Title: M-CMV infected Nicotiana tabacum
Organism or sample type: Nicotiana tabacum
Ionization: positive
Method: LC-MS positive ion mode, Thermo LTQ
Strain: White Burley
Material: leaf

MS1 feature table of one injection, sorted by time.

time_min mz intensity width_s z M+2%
4.74 505.3 1.2e4 7 - -
4.74 758.5 1.2e4 3 - -
4.74 364.7 1.2e4 2 - -
4.74 578.9 1.1e4 8 - -
4.75 925.6 1.7e4 5 - -
4.76 287.1 3.8e4 8 - -
4.76 686.3 3.6e4 2 1 -
4.76 588.0 3.2e4 4 1 -
4.76 293.2 2.7e4 3 - -
4.76 278.5 2.3e4 2 - -
4.76 300.3 1.9e4 8 - -
4.76 887.8 1.9e4 3 - -
4.76 593.5 1.8e4 2 1 -
4.76 822.4 1.6e4 7 1 -
4.76 326.0 1.3e4 1 - -
4.76 221.2 3.1e4 2 - -
4.76 389.3 2.4e4 2 - -
4.76 215.3 2.3e4 2 - -
4.76 213.2 2.2e4 3 - -
4.76 476.4 1.6e4 3 - -
4.76 447.5 1.6e4 2 - -
4.76 822.9 1.4e4 6 - -
4.76 869.4 1.4e4 4 - -
4.76 501.6 1.2e4 3 - -
4.76 803.2 1.2e4 2 - -
4.76 826.4 1.1e4 2 - -
4.77 820.4 2.4e4 2 1 -
4.77 296.2 2.0e4 3 - -
4.77 885.5 1.2e4 3 1 -
4.77 442.4 1.2e4 4 - -
4.77 480.5 1.1e4 7 - -
4.78 931.2 2.5e4 2 - -
4.78 845.8 1.3e4 3 - -
4.78 263.3 1.2e4 5 - -
4.79 340.4 3.3e4 2 - -
4.79 82.9 2.0e4 78 - -
4.79 567.6 1.4e4 3 - -
4.79 566.6 1.3e4 2 - -
4.80 427.3 4.5e4 2 1 -
4.80 422.4 2.8e4 2 - -
4.80 406.6 2.6e4 2 - -
4.80 273.4 1.3e4 2 - -
4.81 272.4 2.8e4 2 - -
4.81 926.8 1.7e4 5 - -
4.81 852.2 1.4e4 3 1 -
4.81 450.6 1.2e4 5 - -
4.81 105.9 5.8e4 63 - -
4.81 361.5 2.6e4 5 - -
4.81 316.4 2.1e4 3 - -
4.81 886.0 1.7e4 3 - -
4.81 321.3 1.4e4 3 - -
4.81 965.8 1.2e4 4 - -
4.81 527.5 1.2e4 21 1 -
4.81 887.4 1.1e4 10 - -
4.81 984.7 1.1e4 3 - -
4.82 723.3 2.5e4 3 - -
4.82 985.6 1.8e4 3 - -
4.82 732.5 1.6e4 3 1 -
4.82 695.6 1.6e4 3 - -
4.82 367.4 1.5e4 3 - -
4.82 866.9 1.4e4 5 - -
4.82 689.4 1.3e4 1 1 -
4.82 522.4 1.2e4 6 - -
4.82 454.4 1.2e4 5 - -
4.82 575.5 1.2e4 4 - -
4.82 904.1 1.2e4 4 - -
4.82 920.5 1.1e4 5 - -
4.82 927.4 1.1e4 5 - -
4.82 496.5 1.1e4 6 - -
4.83 373.4 4.5e4 3 1 -
4.83 673.1 4.3e4 2 - -
4.83 713.4 2.3e4 2 - -
4.83 385.3 2.2e4 3 - -
4.83 723.7 2.1e4 3 - -
4.83 882.2 1.7e4 5 - -
4.83 381.4 1.7e4 10 - -
4.83 382.3 1.7e4 2 - -
4.83 688.8 1.6e4 2 - -
4.83 419.4 1.4e4 4 - -
4.83 884.9 1.3e4 3 - -
4.83 404.2 1.3e4 3 - -
4.83 870.2 1.3e4 2 - -
4.83 711.4 1.1e4 3 - -
4.83 737.3 1.1e4 3 - -
4.83 682.2 1.1e4 2 - -
4.83 310.3 4.8e4 2 - -
4.83 504.5 1.8e4 5 - -
4.83 629.0 1.6e4 5 - -
4.83 355.6 1.5e4 3 - -
4.83 889.6 1.2e4 4 - -
4.83 383.3 1.2e4 4 - -
4.83 436.4 1.2e4 10 - -
4.84 315.3 3.9e4 2 - -
4.84 986.4 1.3e4 5 - -
4.84 958.4 1.2e4 4 - -
4.85 429.3 5.7e4 2 1 -
4.85 268.2 4.9e4 2 - -
4.85 508.6 3.7e4 2 - -
4.85 505.6 3.0e4 2 1 -
4.85 435.5 1.9e4 4 - -
